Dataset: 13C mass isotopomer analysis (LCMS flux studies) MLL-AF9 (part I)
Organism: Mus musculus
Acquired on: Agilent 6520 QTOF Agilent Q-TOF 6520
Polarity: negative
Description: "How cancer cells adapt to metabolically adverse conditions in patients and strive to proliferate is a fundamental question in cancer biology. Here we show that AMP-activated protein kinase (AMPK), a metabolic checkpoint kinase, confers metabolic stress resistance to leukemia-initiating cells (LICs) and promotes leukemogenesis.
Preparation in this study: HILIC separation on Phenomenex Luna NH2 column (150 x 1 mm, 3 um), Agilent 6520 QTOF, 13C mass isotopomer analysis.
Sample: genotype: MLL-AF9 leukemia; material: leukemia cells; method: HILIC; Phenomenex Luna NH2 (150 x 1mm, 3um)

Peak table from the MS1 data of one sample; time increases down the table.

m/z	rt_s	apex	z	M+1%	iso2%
703.523	486	1.5e3	-	-	-
646.455	486	1.4e3	-	-	-
911.564	487	4.7e3	-	-	-
677.460	487	4.0e3	-	-	-
619.434	487	3.6e3	-	-	-
208.934	487	2.7e3	-	-	-
320.124	487	2.7e3	-	-	-
232.923	487	2.7e3	-	-	-
502.100	487	1.8e3	-	-	-
821.554	488	4.1e3	1	59	-
756.524	488	1.4e3	-	-	-
808.519	489	4.5e3	-	-	-
678.456	489	4.0e3	-	-	-
345.089	489	2.2e3	-	-	-
749.533	490	5.6e3	-	-	-
331.101	490	1.3e3	-	-	-
659.540	491	5.1e3	1	44	53
119.042	491	2.8e3	-	-	-
172.957	491	2.7e3	-	-	-
261.057	491	1.7e3	-	-	-
368.245	491	1.7e3	-	-	-
235.178	491	1.2e3	-	-	-
270.974	492	3.6e3	-	-	-
801.563	492	3.4e3	-	-	-
173.092	492	1.9e3	-	-	-
286.930	492	1.5e3	-	-	-
830.574	493	4.2e3	-	-	-
796.909	493	1.7e3	2	81	-
673.487	493	1.5e3	1	50	-
871.572	494	5.9e3	1	70	-
777.562	494	5.5e3	-	-	-
249.030	494	4.7e3	-	-	-
846.634	494	2.7e3	-	-	-
847.614	494	2.5e3	-	-	-
848.636	494	2.3e3	-	-	-
849.620	494	1.4e3	-	-	-
74.025	495	4.1e3	-	-	-
225.025	495	1.5e3	-	-	-
580.077	495	1.2e3	-	-	-
671.467	495	1.2e3	-	-	-
